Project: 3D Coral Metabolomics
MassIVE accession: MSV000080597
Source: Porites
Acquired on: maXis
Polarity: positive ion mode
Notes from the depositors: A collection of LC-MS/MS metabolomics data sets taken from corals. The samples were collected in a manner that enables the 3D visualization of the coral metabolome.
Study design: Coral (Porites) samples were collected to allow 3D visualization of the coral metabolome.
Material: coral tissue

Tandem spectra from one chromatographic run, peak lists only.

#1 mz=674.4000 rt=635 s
195.098   0.061, 289.174   0.067, 304.975   0.063, 363.336   0.062, 375.239   0.065, 558.485   1.000, 558.550   0.069, 559.490   0.449, 560.500   0.146, 672.495   0.064

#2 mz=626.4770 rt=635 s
130.172   0.085, 163.108   0.082, 216.924   0.080, 231.102   0.083, 371.256   0.136, 372.139   0.083, 384.811   0.079, 558.488   1.000, 559.488   0.340, 560.492   0.090

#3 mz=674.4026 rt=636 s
122.038   0.056, 193.124   0.062, 209.065   0.066, 213.111   0.065, 226.955   0.059, 558.487   1.000, 558.596   0.055, 559.370   0.057, 559.490   0.502, 560.489   0.165

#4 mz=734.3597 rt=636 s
155.048   0.111, 196.008   0.113, 196.866   0.105, 198.864   0.116, 201.089   0.100, 201.117   0.094, 558.488   1.000, 559.492   0.370, 560.494   0.198, 561.497   0.095

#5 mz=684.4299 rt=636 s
81.030   0.122, 216.924   0.126, 218.920   0.124, 263.241   0.138, 289.073   0.168, 337.264   0.136, 469.394   0.130, 558.488   1.000, 559.488   0.419, 560.487   0.361

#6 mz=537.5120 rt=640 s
100.075   0.169, 151.156   0.143, 209.079   0.162, 222.978   0.171, 250.254   0.156, 262.253   1.000, 263.255   0.189, 282.277   0.232, 282.314   0.164, 284.288   0.154

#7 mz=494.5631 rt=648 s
80.953   0.209, 104.008   0.241, 105.034   0.159, 190.019   0.140, 233.081   0.142, 251.051   0.142, 255.073   0.140, 260.845   0.159, 453.236   0.142, 494.561   1.000

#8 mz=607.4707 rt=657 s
147.067   0.267, 221.085   0.457, 239.099   0.267, 266.998   0.227, 285.010   0.456, 299.060   0.348, 355.069   1.000, 356.069   0.259, 415.042   0.180, 418.997   0.261

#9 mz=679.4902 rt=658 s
175.026   0.105, 254.823   0.117, 256.819   0.201, 285.299   0.094, 363.288   0.097, 365.910   0.097, 552.421   0.096, 562.427   0.097, 677.459   0.126, 679.488   1.000

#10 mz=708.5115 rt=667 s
495.271   0.499, 496.272   0.233, 551.330   0.646, 552.327   0.406, 607.391   0.815, 608.396   0.431, 609.405   0.374, 663.449   1.000, 663.520   0.203, 664.456   0.358

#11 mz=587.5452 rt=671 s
152.005   0.160, 157.006   0.146, 168.038   0.146, 196.870   0.160, 289.092   0.153, 298.922   0.141, 400.875   0.146, 459.328   0.148, 459.380   0.150, 587.545   1.000

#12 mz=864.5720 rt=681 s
131.133   0.143, 309.176   0.163, 400.921   0.145, 440.743   0.148, 476.991   0.132, 484.046   0.132, 513.260   0.200, 806.611   1.000, 807.614   0.720, 808.612   0.227

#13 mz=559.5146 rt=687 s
162.998   0.171, 176.069   0.137, 179.105   0.167, 185.027   0.139, 210.008   0.144, 218.974   0.132, 249.157   0.141, 521.048   0.148, 553.263   0.134, 559.517   1.000

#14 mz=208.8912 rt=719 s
94.065   0.091, 109.085   0.108, 123.080   0.099, 126.054   0.103, 132.077   0.111, 150.066   1.000, 151.066   0.091, 165.094   0.092, 165.113   0.109, 166.140   0.089

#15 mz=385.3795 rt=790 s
86.107   0.155, 107.076   0.123, 147.117   0.137, 197.234   0.127, 227.145   0.161, 290.145   0.133, 324.327   1.000, 325.330   0.276, 326.343   0.127, 343.167   0.139
